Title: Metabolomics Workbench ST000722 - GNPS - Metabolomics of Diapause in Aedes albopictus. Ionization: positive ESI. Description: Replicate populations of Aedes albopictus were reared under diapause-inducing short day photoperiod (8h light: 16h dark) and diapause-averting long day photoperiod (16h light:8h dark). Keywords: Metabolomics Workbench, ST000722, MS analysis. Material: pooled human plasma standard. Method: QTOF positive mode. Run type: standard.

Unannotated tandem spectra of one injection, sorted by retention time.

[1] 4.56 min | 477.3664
BEGIN PEAKS
57.072:1
59.063:15
147.020:1
147.117:2
159.080:2
193.042:2
205.041:2
213.164:3
215.142:8
223.052:14
241.057:1
243.174:3
271.205:16
279.115:23
287.026:2
297.127:1
305.033:12
335.177:49
361.097:30
376.286:2
417.158:100
436.314:5
460.286:2
477.368:67
END PEAKS

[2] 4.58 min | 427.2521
BEGIN PEAKS
59.063:2
88.113:1
101.060:1
151.076:2
164.983:6
179.006:14
180.984:1
207.173:1
247.068:4
329.140:1
397.751:2
409.358:5
427.248:100
END PEAKS

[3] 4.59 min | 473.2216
BEGIN PEAKS
117.009:2
147.020:10
147.116:3
159.019:2
165.030:4
210.992:3
215.082:1
225.067:1
229.002:4
287.023:1
305.034:5
361.094:12
417.158:100
473.221:52
END PEAKS

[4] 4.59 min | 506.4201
BEGIN PEAKS
57.072:1
88.073:1
88.112:47
116.107:1
147.021:7
244.989:2
265.047:2
321.031:7
321.118:3
321.139:3
377.077:4
377.095:24
377.179:20
377.201:7
429.260:1
433.149:24
433.176:4
433.229:1
433.252:15
489.212:16
489.231:25
489.308:30
489.335:3
489.409:1
506.419:100
END PEAKS

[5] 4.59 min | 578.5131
BEGIN PEAKS
137.130:1
245.227:1
263.234:3
279.231:4
293.243:2
307.258:1
363.328:2
399.332:1
405.350:1
405.382:2
419.394:1
431.387:4
449.359:3
463.371:1
465.045:2
481.078:5
507.455:2
511.213:1
522.085:2
522.110:3
525.444:3
525.466:4
543.469:26
560.465:2
561.484:100
578.509:60
END PEAKS

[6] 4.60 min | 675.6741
BEGIN PEAKS
124.998:3
184.072:100
185.075:33
186.075:14
303.301:4
321.314:11
338.339:77
397.289:9
657.515:7
673.404:2
675.671:25
END PEAKS

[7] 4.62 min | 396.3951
BEGIN PEAKS
59.063:74
81.076:2
118.080:1
118.124:4
338.343:1
379.250:5
379.370:10
396.393:100
END PEAKS

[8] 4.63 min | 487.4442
BEGIN PEAKS
59.063:32
59.068:10
97.078:12
133.102:8
157.100:4
165.085:35
301.143:6
445.360:29
469.340:100
469.368:66
470.387:15
END PEAKS

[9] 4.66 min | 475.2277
BEGIN PEAKS
117.012:2
147.024:3
147.115:7
148.024:7
149.025:3
149.130:4
160.025:1
165.025:1
215.142:1
228.996:2
230.996:1
271.206:4
279.101:4
335.173:6
361.088:2
361.108:3
362.093:1
362.201:3
363.098:8
363.180:2
417.152:17
417.175:6
418.144:8
418.167:12
419.166:100
419.217:3
419.263:5
475.224:77
END PEAKS

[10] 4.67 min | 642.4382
BEGIN PEAKS
105.072:2
111.043:2
119.085:22
239.227:2
239.240:4
338.185:2
357.267:2
367.278:2
369.362:2
385.297:19
453.351:4
456.124:1
467.369:4
487.328:10
487.345:10
505.322:2
505.352:32
507.328:1
512.196:5
512.216:4
513.216:3
568.281:2
569.275:5
624.321:3
625.296:12
625.327:42
625.406:100
642.447:32
END PEAKS

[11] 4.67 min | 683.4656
BEGIN PEAKS
59.063:5
216.144:4
223.053:3
271.203:2
273.214:3
279.120:4
280.122:4
335.171:3
336.176:2
337.183:3
398.060:2
454.125:8
455.135:3
509.182:2
510.185:14
510.219:2
511.189:26
565.228:2
565.251:3
566.241:6
566.262:4
567.250:21
621.303:6
622.312:23
623.314:100
624.322:3
643.286:3
683.464:70
END PEAKS

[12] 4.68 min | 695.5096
BEGIN PEAKS
74.098:5
75.101:1
146.983:1
472.435:1
510.189:1
512.441:16
579.529:1
580.534:19
621.297:2
621.324:1
622.294:1
622.323:3
635.436:1
636.436:20
695.505:100
END PEAKS

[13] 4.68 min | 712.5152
BEGIN PEAKS
74.058:2
88.112:17
89.115:11
90.087:4
184.070:5
621.308:12
623.317:4
643.297:2
644.298:9
652.344:5
694.380:26
712.511:100
END PEAKS

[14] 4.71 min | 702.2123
BEGIN PEAKS
73.047:1
147.065:2
149.044:1
207.031:4
221.084:1
223.063:10
265.019:1
266.998:10
268.980:1
281.051:16
297.082:8
315.094:2
324.985:1
341.017:25
355.069:52
371.099:52
389.115:1
415.036:1
429.087:42
445.118:36
463.127:2
503.110:2
519.141:4
643.289:7
644.295:14
651.143:1
667.176:11
702.211:100
END PEAKS

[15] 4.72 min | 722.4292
BEGIN PEAKS
102.128:17
271.204:1
279.112:1
335.177:2
433.153:2
453.120:2
509.184:9
565.240:9
621.309:100
722.420:74
END PEAKS

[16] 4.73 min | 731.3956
BEGIN PEAKS
70.065:1
111.054:4
111.092:43
184.073:8
273.133:2
301.113:1
414.298:1
463.327:2
484.373:1
590.483:6
621.308:10
621.351:1
643.276:3
643.309:1
644.278:1
646.297:3
673.531:2
673.544:1
713.490:58
713.585:3
714.577:1
729.213:1
731.389:100
END PEAKS

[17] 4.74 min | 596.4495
BEGIN PEAKS
85.029:2
123.081:1
151.075:28
175.074:3
191.102:2
245.230:1
263.249:1
399.378:5
417.368:100
417.404:6
431.384:3
441.365:3
483.405:3
489.056:4
505.384:3
515.503:4
543.395:11
543.473:9
561.407:5
561.488:20
579.407:2
579.480:5
579.498:4
596.453:88
END PEAKS

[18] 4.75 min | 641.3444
BEGIN PEAKS
223.052:1
224.056:1
272.209:1
273.212:1
279.114:1
280.118:1
281.121:1
336.179:2
337.183:2
455.128:3
456.131:3
510.185:2
511.190:10
512.193:15
567.251:6
568.254:15
623.315:6
624.318:100
641.343:19
END PEAKS

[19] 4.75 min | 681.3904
BEGIN PEAKS
215.142:2
223.051:5
271.205:5
279.114:6
335.178:9
397.060:2
453.120:10
509.183:35
565.246:33
619.331:1
621.308:100
622.314:5
END PEAKS

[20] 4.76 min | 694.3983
BEGIN PEAKS
74.098:9
223.049:1
241.203:1
279.109:1
335.176:1
453.119:1
453.136:1
509.173:2
509.192:2
565.245:3
579.537:18
579.576:1
621.305:40
622.309:1
694.397:100
END PEAKS

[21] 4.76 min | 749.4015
BEGIN PEAKS
87.056:12
128.086:2
128.126:1
129.064:1
129.103:42
184.066:4
565.214:2
621.316:5
621.342:2
622.320:1
622.362:1
643.293:28
643.326:5
749.402:100
END PEAKS

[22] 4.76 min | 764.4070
BEGIN PEAKS
102.090:2
143.118:2
143.152:3
144.112:2
144.138:3
271.208:1
279.114:1
282.278:4
335.180:2
453.117:1
509.183:10
565.247:15
579.532:19
619.332:1
621.310:100
623.491:2
623.511:1
623.521:2
644.305:2
663.326:12
703.302:1
704.297:5
704.327:2
722.316:2
723.286:1
764.409:11
END PEAKS

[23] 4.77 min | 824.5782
BEGIN PEAKS
184.073:24
621.312:1
704.303:1
806.565:100
824.576:98
END PEAKS

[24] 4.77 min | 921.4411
BEGIN PEAKS
301.142:19
643.289:100
921.441:73
END PEAKS

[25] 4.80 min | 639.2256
BEGIN PEAKS
215.143:2
216.146:1
223.052:5
224.055:3
271.206:3
272.210:4
279.115:5
280.118:4
335.178:6
336.181:7
397.060:1
398.064:1
453.123:6
454.126:9
509.185:16
510.188:29
565.248:7
566.251:33
620.334:2
621.310:8
622.312:100
END PEAKS

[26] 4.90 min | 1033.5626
BEGIN PEAKS
413.265:39
643.290:60
1033.567:100
END PEAKS

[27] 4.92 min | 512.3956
BEGIN PEAKS
125.059:6
141.055:4
315.302:3
327.202:9
335.323:6
357.324:5
373.351:9
375.328:21
379.369:5
381.325:5
381.354:5
389.335:4
391.354:26
407.350:56
409.332:6
417.335:11
419.349:13
421.367:22
431.378:4
433.370:4
435.346:60
449.366:14
452.311:5
477.349:3
495.362:34
495.389:8
495.418:5
512.395:100
END PEAKS

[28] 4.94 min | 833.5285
BEGIN PEAKS
184.073:7
203.182:5
213.080:4
219.173:29
355.070:6
361.265:7
362.275:7
380.190:4
413.272:4
414.271:14
415.263:4
442.299:16
443.300:6
486.228:5
542.289:16
598.337:15
598.363:13
647.493:7
647.539:7
648.505:100
704.396:3
704.414:6
760.451:33
770.475:8
799.549:3
815.572:5
815.588:8
816.515:73
END PEAKS

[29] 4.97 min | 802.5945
BEGIN PEAKS
184.073:15
185.076:1
722.561:2
784.580:100
802.587:72
END PEAKS

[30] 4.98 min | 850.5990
BEGIN PEAKS
184.073:10
226.195:1
236.242:1
264.273:1
490.456:1
508.474:5
526.471:1
573.486:5
667.503:2
667.555:1
670.514:1
670.539:1
790.501:1
791.478:2
791.519:3
832.581:50
847.873:1
850.590:100
END PEAKS

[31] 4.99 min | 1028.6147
BEGIN PEAKS
391.284:12
509.192:3
565.254:6
621.310:100
638.337:42
638.436:1
679.351:1
1010.737:1
1028.609:53
END PEAKS

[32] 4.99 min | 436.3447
BEGIN PEAKS
71.086:5
85.104:14
127.147:3
149.022:68
149.038:9
157.083:4
275.161:32
293.171:5
377.141:9
391.274:10
391.289:12
419.310:100
436.342:86
END PEAKS

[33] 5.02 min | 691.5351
BEGIN PEAKS
184.074:10
301.140:30
413.266:100
691.535:41
END PEAKS

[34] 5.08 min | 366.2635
BEGIN PEAKS
88.076:2
88.113:100
279.091:2
284.296:5
366.265:24
END PEAKS

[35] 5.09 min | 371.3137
BEGIN PEAKS
55.061:3
59.063:49
71.089:4
71.096:3
83.046:1
101.060:9
111.041:10
111.051:13
119.090:3
129.056:63
147.055:5
147.068:22
223.090:4
241.177:29
259.189:46
268.977:9
354.338:11
354.397:7
355.066:10
355.083:7
371.310:100
END PEAKS

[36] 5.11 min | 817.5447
BEGIN PEAKS
163.111:3
179.108:2
184.075:1
219.175:10
364.194:1
452.216:1
470.220:4
526.285:4
526.315:2
576.262:3
576.286:4
582.333:1
582.374:2
632.335:15
688.333:1
688.394:33
688.468:1
744.425:2
744.463:12
744.505:1
799.581:2
800.513:5
800.539:4
817.550:100
END PEAKS

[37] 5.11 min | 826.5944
BEGIN PEAKS
184.072:11
185.075:1
391.287:1
549.480:3
549.506:1
808.509:1
808.578:45
826.587:100
END PEAKS

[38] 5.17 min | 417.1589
BEGIN PEAKS
147.121:10
193.050:8
229.002:51
271.197:18
335.170:10
348.248:62
357.248:100
357.748:53
361.080:21
361.106:53
400.352:67
END PEAKS

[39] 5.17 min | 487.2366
BEGIN PEAKS
57.074:2
59.060:1
88.110:1
97.073:3
129.010:2
147.020:13
147.111:1
159.018:1
161.134:1
165.031:3
165.094:2
189.159:1
209.078:4
209.088:2
211.003:1
229.001:5
305.030:4
361.096:8
361.124:2
417.157:100
427.330:2
427.353:4
445.386:5
485.699:1
487.233:51
END PEAKS

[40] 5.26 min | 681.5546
BEGIN PEAKS
468.479:2
474.457:1
474.488:1
492.465:1
498.484:13
509.192:2
608.390:1
621.305:5
621.351:1
622.478:25
664.449:1
664.471:1
679.381:1
681.551:100
END PEAKS

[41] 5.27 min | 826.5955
BEGIN PEAKS
184.072:12
429.391:1
549.492:1
643.501:1
643.536:1
766.513:1
767.512:3
767.545:1
808.586:67
826.587:100
END PEAKS

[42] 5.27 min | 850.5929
BEGIN PEAKS
184.074:12
667.524:3
675.544:3
676.542:10
791.507:4
832.585:65
850.589:100
END PEAKS

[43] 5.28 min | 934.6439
BEGIN PEAKS
415.176:3
471.240:4
527.300:7
563.227:2
563.258:1
581.242:5
583.371:2
619.276:2
619.301:2
637.296:9
639.409:1
639.433:2
675.355:4
693.365:10
698.521:1
698.539:2
731.416:8
749.422:18
787.469:1
787.495:1
805.488:6
843.531:2
861.556:2
874.525:2
899.586:2
917.637:2
931.682:1
934.637:100
END PEAKS

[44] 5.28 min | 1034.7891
BEGIN PEAKS
514.450:5
515.460:1
638.425:3
638.454:11
643.277:1
643.302:2
644.294:3
697.525:100
698.528:14
1031.480:2
1034.790:71
END PEAKS

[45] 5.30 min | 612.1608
BEGIN PEAKS
190.999:1
207.032:14
223.064:30
225.041:1
248.986:1
265.021:2
266.999:9
281.051:100
297.082:68
299.062:12
355.070:92
371.102:7
373.079:10
457.009:1
577.133:1
595.140:30
612.164:100
END PEAKS

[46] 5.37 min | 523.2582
BEGIN PEAKS
59.060:4
107.051:7
117.072:3
131.089:6
141.067:3
144.059:7
159.026:8
159.080:29
184.071:8
193.085:4
463.375:5
465.357:3
523.261:100
END PEAKS

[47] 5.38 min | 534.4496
BEGIN PEAKS
87.917:1
88.074:3
88.109:2
88.118:1
106.086:20
137.092:1
147.061:1
165.091:14
205.126:1
251.052:1
307.104:5
363.165:3
419.245:3
429.359:5
439.133:3
457.275:1
475.288:1
475.311:2
499.341:2
517.340:8
517.369:1
534.450:100
END PEAKS

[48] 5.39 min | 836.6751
BEGIN PEAKS
165.090:58
179.109:2
184.073:11
205.124:3
251.270:1
391.284:1
429.372:100
446.397:12
446.423:2
512.507:2
723.559:3
724.547:1
776.489:3
776.519:2
777.504:1
778.540:74
818.546:4
818.601:24
END PEAKS

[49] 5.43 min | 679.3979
BEGIN PEAKS
59.062:8
124.998:3
184.073:100
185.076:19
621.335:6
677.332:3
END PEAKS

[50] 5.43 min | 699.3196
BEGIN PEAKS
119.085:13
120.093:5
184.075:57
421.325:14
499.148:15
514.463:19
515.457:17
516.451:4
516.474:11
516.490:11
540.472:12
579.534:12
638.456:17
639.133:8
639.176:42
639.458:17
640.458:100
640.491:4
654.426:13
654.446:4
675.568:34
697.503:87
697.544:4
END PEAKS

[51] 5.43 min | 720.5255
BEGIN PEAKS
184.073:3
185.079:1
262.256:1
280.259:1
346.004:1
391.294:1
500.479:7
501.493:1
518.459:1
518.493:6
519.493:2
616.192:1
621.351:1
636.395:1
680.403:1
680.433:2
680.463:1
690.988:5
691.025:1
691.496:1
718.258:1
720.531:100
END PEAKS
